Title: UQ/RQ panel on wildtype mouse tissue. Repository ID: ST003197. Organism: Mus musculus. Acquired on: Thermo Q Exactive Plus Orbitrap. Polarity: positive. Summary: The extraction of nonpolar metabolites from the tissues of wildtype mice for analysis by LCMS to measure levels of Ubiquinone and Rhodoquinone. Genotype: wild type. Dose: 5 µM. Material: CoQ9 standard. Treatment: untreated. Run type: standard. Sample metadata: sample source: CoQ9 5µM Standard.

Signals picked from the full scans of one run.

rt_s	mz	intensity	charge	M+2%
282	882.664	5.8e4	-	-
282	681.240	5.7e4	-	-
282	681.288	4.9e4	-	-
282	701.956	4.8e4	-	-
282	944.736	4.4e4	-	-
282	663.955	4.4e4	1	-
282	841.668	4.4e4	1	-
282	967.693	4.3e4	-	-
282	856.658	3.6e4	-	-
282	700.570	3.6e4	-	-
282	749.536	3.3e4	-	-
282	834.607	3.3e4	-	-
282	721.971	3.2e4	-	-
282	756.348	3.1e4	-	-
283	663.454	6.6e7	1	11
283	680.479	1.8e7	1	12
283	708.510	6.6e6	1	12
283	726.461	1.6e6	1	14
283	732.939	6.4e5	2	-
283	663.689	4.3e5	1	-
283	663.220	4.2e5	1	-
283	741.462	2.9e5	1	22
283	731.492	2.0e5	-	-
283	753.440	2.0e5	-	-
283	752.950	2.0e5	-	-
283	691.908	1.7e5	2	-
283	753.952	1.6e5	1	-
283	663.153	1.5e5	1	-
283	648.422	1.1e5	1	-
283	663.821	7.7e4	3	-
283	663.088	6.5e4	-	-
283	685.679	5.5e4	-	-
283	662.445	3.3e4	-	-
284	680.724	8.3e4	1	-
284	814.642	5.6e4	-	-
284	765.380	5.1e4	-	-
284	820.585	3.9e4	-	-
284	850.373	3.9e4	1	56
284	708.767	3.3e4	-	-
284	811.350	3.2e4	-	-
284	836.573	2.0e5	1	24
284	833.592	7.0e4	-	-
284	819.595	6.1e4	-	-
284	775.569	5.1e4	-	-
284	861.636	4.1e4	-	-
284	942.728	3.1e4	-	-
284	780.558	3.0e4	-	-
285	863.639	4.4e4	-	-
285	734.649	3.7e4	-	-
285	632.579	6.0e4	1	-
286	605.518	3.2e4	1	-
287	930.725	2.9e5	1	25
287	936.689	2.1e5	-	-
287	913.719	1.2e5	1	-
287	849.598	1.1e5	-	-
287	844.649	8.9e4	1	-
287	952.656	8.0e4	-	-
287	958.755	7.7e4	-	-
287	938.728	6.1e4	-	-
287	850.589	6.0e4	-	-
287	633.465	5.8e4	-	-
287	690.627	5.8e4	1	-
287	755.564	3.7e4	-	-
287	828.654	6.7e4	1	-
288	726.021	3.1e5	1	-
288	714.588	2.5e5	1	-
288	719.544	1.8e5	1	-
288	735.518	1.6e5	-	-
288	697.563	9.7e4	1	-
288	833.605	7.1e4	-	-
288	752.513	6.5e4	-	-
288	655.386	5.4e4	1	-
288	746.032	5.3e4	2	-
288	803.492	4.4e4	-	-
288	834.596	4.3e4	-	-
288	748.671	3.2e4	1	-
288	677.471	7.1e4	-	-
289	723.516	3.4e4	-	-
290	869.720	1.1e5	1	-
290	621.436	6.1e4	-	-
290	858.669	4.9e4	1	-
290	757.455	4.9e4	-	-
290	792.598	4.7e4	-	-
290	610.605	4.6e4	-	-
290	887.695	4.6e4	-	-
290	841.696	4.3e4	-	-
290	644.496	3.4e4	-	-
290	840.683	3.1e4	-	-
291	972.770	1.9e5	1	24
291	771.572	9.9e4	-	-
291	646.600	9.1e4	1	-
291	868.709	7.9e4	-	-
291	931.683	7.4e4	-	-
291	773.565	4.3e4	-	-
291	671.458	3.9e4	-	-
291	766.523	3.6e4	-	-
291	651.552	3.5e4	1	-
291	619.528	3.2e4	1	-
291	774.578	3.0e4	-	-
292	949.695	5.8e5	1	27
292	944.741	5.1e5	1	21
292	965.667	2.4e5	1	36
292	927.714	1.1e5	1	-
292	769.585	7.9e4	-	-
292	733.559	7.5e4	1	-
292	728.602	6.7e4	1	-
292	749.536	6.1e4	-	-
292	929.697	4.7e4	-	-
292	943.718	4.2e4	-	-
292	740.036	4.1e4	-	-
292	953.721	3.7e4	-	-
292	760.572	3.3e4	-	-
292	813.608	3.1e4	-	-
292	915.701	7.7e4	-	-
292	842.684	7.4e4	1	-
292	847.625	6.8e4	-	-
292	673.392	5.0e4	-	-
292	658.511	3.2e4	-	-
293	922.751	9.9e4	-	-
293	773.439	7.4e4	-	-
293	886.707	5.7e4	-	-
293	704.639	4.8e4	1	-
293	916.689	4.0e4	-	-
293	631.551	3.8e4	-	-
293	811.584	3.7e4	-	-
293	699.396	3.2e4	-	-
293	630.455	1.9e6	1	17
295	602.578	6.1e4	-	-
295	942.725	4.3e4	1	-
295	783.596	3.6e4	1	-
296	963.711	2.9e5	1	-
296	958.756	2.1e5	1	22
296	979.684	1.2e5	1	31
296	998.288	9.9e4	1	-
296	941.727	6.6e4	1	57
296	987.787	6.0e4	-	-
296	607.527	5.8e4	1	-
296	632.644	4.7e4	-	-
296	783.612	4.5e4	-	-
296	628.601	4.0e4	-	-
296	777.569	3.7e4	1	-
296	775.578	3.1e4	-	-
296	660.614	6.6e4	1	-
296	621.435	5.7e4	-	-
296	932.680	3.8e4	-	-
296	817.451	3.6e4	-	-
296	879.619	3.4e4	-	-
297	634.453	7.7e4	-	-
298	763.588	7.4e5	1	18
298	633.455	7.9e4	-	-
298	925.719	5.0e4	-	-
298	887.702	4.5e4	-	-
298	665.569	3.8e4	1	-
298	647.459	1.6e7	1	11
298	750.407	1.6e6	1	57
298	738.544	2.3e5	1	20
298	716.443	2.2e5	2	-
298	709.384	1.8e5	1	60
298	647.684	1.0e5	-	-
298	682.407	9.7e4	-	-
298	936.715	9.0e4	-	-
298	923.765	8.5e4	1	-
298	925.697	6.8e4	-	-
298	914.730	6.1e4	-	-
298	940.750	5.7e4	-	-
298	866.697	5.3e4	-	-
298	857.669	4.0e4	-	-
298	929.676	3.8e4	-	-
298	945.721	3.5e4	1	-
298	967.705	3.3e4	-	-
299	610.627	2.0e5	1	-
299	683.417	1.3e5	1	-
299	931.695	7.2e4	1	-
299	863.627	3.4e4	-	-
299	791.568	3.2e4	-	-
299	777.596	8.3e4	-	-
299	638.663	4.9e4	-	-
299	930.722	4.7e4	-	-
300	610.185	4.3e6	1	44
300	779.583	6.0e4	-	-
300	906.666	5.1e4	-	-
300	813.595	3.3e4	-	-
301	631.114	4.8e5	1	50
301	871.732	4.5e4	-	-
301	799.592	3.2e4	-	-
301	977.727	3.2e5	1	21
301	972.771	2.8e5	1	23
301	993.700	1.2e5	1	26
301	797.633	6.8e4	-	-
301	955.745	5.1e4	1	-
301	621.544	4.9e4	1	-
301	644.490	3.8e4	-	-
301	642.604	3.1e4	1	-
301	811.541	3.1e4	-	-
302	831.591	5.4e4	1	-
302	947.678	4.2e4	-	-
302	789.574	4.1e4	1	-
303	616.589	7.3e4	1	-
303	826.638	3.4e4	-	-
303	682.489	4.4e4	-	-
303	813.606	3.5e4	-	-
303	679.467	3.1e4	-	-
303	839.648	3.0e4	-	-
304	603.525	3.2e5	1	-
304	923.749	6.0e4	-	-
304	950.683	3.9e4	-	-
304	857.660	3.8e4	-	-
304	849.573	3.7e4	1	-
304	945.736	3.5e4	1	-
304	833.602	8.4e4	1	39
304	828.651	6.0e4	1	-
306	991.744	6.9e4	1	-
306	686.522	1.3e6	1	23
306	793.597	7.6e4	1	-
306	986.791	6.1e4	1	-
307	792.581	3.7e4	-	-
308	705.503	1.8e5	1	19
308	912.718	1.2e5	-	-
308	722.518	1.0e5	1	-
308	923.765	7.5e4	1	-
308	605.527	5.1e4	1	-
308	728.476	4.1e4	-	-
308	795.627	4.0e4	-	-
308	752.532	3.9e4	-	-
308	778.587	3.8e4	-	-
308	841.687	3.7e4	-	-
308	863.641	3.5e4	-	-
308	947.697	3.3e4	-	-
308	779.596	3.2e4	-	-
308	792.574	3.1e4	-	-
308	750.555	1.4e5	1	-
308	743.452	3.4e4	1	-
310	766.526	3.2e4	-	-
311	630.619	5.7e4	-	-
311	752.509	3.9e4	1	-
311	928.731	3.2e4	-	-
311	644.494	3.1e4	-	-
311	963.712	8.1e4	1	-
311	958.755	6.1e4	1	-
311	773.433	4.7e4	-	-
311	728.466	3.7e4	-	-
311	649.446	3.6e4	-	-
311	704.403	3.5e4	-	-
311	924.772	3.3e4	-	-
311	979.683	3.2e4	1	-
311	855.635	3.2e4	-	-
311	903.643	3.0e4	-	-
312	853.608	3.3e4	-	-
314	887.702	3.8e4	-	-
314	839.669	3.4e4	-	-
314	601.521	3.8e4	1	-
314	975.757	3.1e4	1	-
314	945.723	3.0e4	-	-
318	947.714	3.7e4	1	-
318	972.766	3.0e4	1	-
322	684.205	1.7e6	1	56
322	705.133	3.1e5	1	62
322	638.662	5.3e4	1	-
324	925.696	4.9e4	1	-
324	887.694	4.1e4	-	-
324	729.557	3.2e4	-	-
324	629.478	3.1e4	-	-
324	615.578	4.3e5	1	10
324	793.615	2.7e5	1	-
324	896.736	1.4e5	-	-
324	841.694	3.8e4	1	-
324	785.574	3.1e4	-	-
325	686.435	2.0e5	-	-
325	612.611	1.5e5	1	-
325	614.626	1.5e5	-	-
325	883.680	1.3e5	1	-
325	631.558	1.0e5	-	-
325	882.668	7.6e4	-	-
325	916.687	4.4e4	-	-
325	775.574	4.0e4	-	-
325	632.551	3.9e4	-	-
325	924.772	3.8e4	-	-
325	687.429	3.7e4	-	-
325	657.509	3.1e4	-	-
325	605.415	3.1e4	1	-
325	600.458	1.3e5	-	-
325	628.375	9.7e4	1	9
325	601.450	8.0e4	1	-
326	991.746	3.3e4	1	-
327	881.663	1.2e5	-	-
328	775.566	3.6e4	-	-
328	981.281	3.9e4	-	-
328	763.609	3.2e4	-	-
330	699.601	5.9e4	1	-
330	721.590	4.9e4	-	-
330	980.280	4.3e4	-	-
330	982.278	3.5e4	1	-
333	742.581	2.4e5	1	28
334	923.759	7.3e4	1	-
335	729.415	8.9e4	-	-
335	730.427	4.2e4	-	-
336	717.429	7.7e4	1	-
336	824.090	6.5e4	2	-
336	716.433	4.5e4	-	-
336	795.632	2.8e5	1	23
336	812.659	1.7e5	1	27
336	817.611	1.7e5	1	28
336	833.585	1.5e5	1	39
336	823.582	3.7e4	-	-
336	610.596	3.3e4	-	-
339	924.772	3.3e4	-	-
339	793.596	3.1e4	-	-
339	879.623	3.1e4	-	-
339	899.750	3.0e4	-	-
340	863.639	3.5e4	1	-
341	644.502	3.1e4	-	-
342	923.747	7.1e4	-	-
342	621.438	5.1e4	-	-
342	722.505	5.0e4	-	-
343	898.759	7.0e4	-	-
344	649.452	3.2e4	-	-
346	909.697	2.5e5	1	-
347	621.437	4.8e4	-	-
348	924.768	4.1e4	-	-
348	928.717	3.2e4	-	-
348	839.662	3.1e4	-	-
348	605.407	3.0e4	-	-
349	857.659	3.1e4	1	-
349	679.474	3.1e4	-	-
350	886.715	4.5e4	-	-
352	925.711	4.4e4	-	-
354	923.747	8.6e4	-	-
357	925.696	5.2e4	-	-
357	927.701	4.6e4	-	-
357	649.444	4.1e4	-	-
357	924.767	4.0e4	-	-
357	645.442	3.9e4	-	-
357	953.715	3.6e4	-	-
357	610.601	3.6e4	1	-
357	879.618	3.0e4	-	-
360	687.431	4.8e4	-	-
360	871.738	4.8e4	-	-
360	839.664	3.3e4	-	-
360	677.476	3.1e4	-	-
360	857.660	3.7e4	-	-
360	605.417	3.2e4	-	-
362	779.152	1.6e5	1	72
362	863.643	3.7e4	1	-
362	758.223	8.1e5	1	61
362	621.431	4.3e4	-	-
365	666.608	3.2e4	1	-
365	891.697	1.5e5	-	-
365	867.705	1.3e5	-	-
365	905.659	7.6e4	-	-
365	886.705	5.6e4	-	-
365	941.727	5.0e4	-	-
365	932.681	4.4e4	-	-
365	924.775	3.5e4	-	-
365	601.519	3.4e4	-	-
365	799.573	3.2e4	1	-
366	937.728	1.5e5	1	-
366	787.587	3.1e4	-	-
366	953.723	3.1e4	-	-
367	737.547	3.4e4	-	-
372	895.730	2.5e5	-	-
372	911.712	2.2e5	-	-
372	640.590	1.2e5	1	13
372	908.684	1.0e5	-	-
372	906.666	5.8e4	-	-
372	951.702	5.4e4	1	-
372	887.696	5.0e4	-	-
372	925.706	5.0e4	-	-
372	916.686	4.0e4	-	-
372	926.698	3.7e4	-	-
372	683.432	3.7e4	-	-
372	785.575	3.4e4	1	-
372	677.471	3.3e4	-	-
372	945.719	3.1e4	1	-
375	605.417	3.9e4	-	-
375	737.547	3.0e4	-	-
376	604.419	4.7e4	2	-
383	921.746	1.7e5	-	-
383	923.747	9.0e4	-	-
383	925.691	5.8e4	1	-
383	932.684	4.4e4	-	-
383	953.719	3.4e4	-	-
383	785.569	3.4e4	-	-
383	942.728	3.1e4	-	-
386	924.773	3.6e4	-	-
387	798.647	5.1e4	1	-
388	919.728	1.8e5	-	-
388	933.697	1.2e5	-	-
388	865.685	7.3e4	-	-
388	931.681	7.1e4	-	-
388	898.759	6.1e4	-	-
388	887.693	5.0e4	-	-
388	951.694	4.6e4	-	-
388	621.431	3.9e4	1	-
388	916.690	3.9e4	-	-
388	813.609	3.7e4	-	-
388	863.649	3.6e4	-	-
388	926.708	3.5e4	-	-
388	855.638	3.5e4	-	-
388	839.652	3.3e4	-	-
388	945.721	3.2e4	-	-
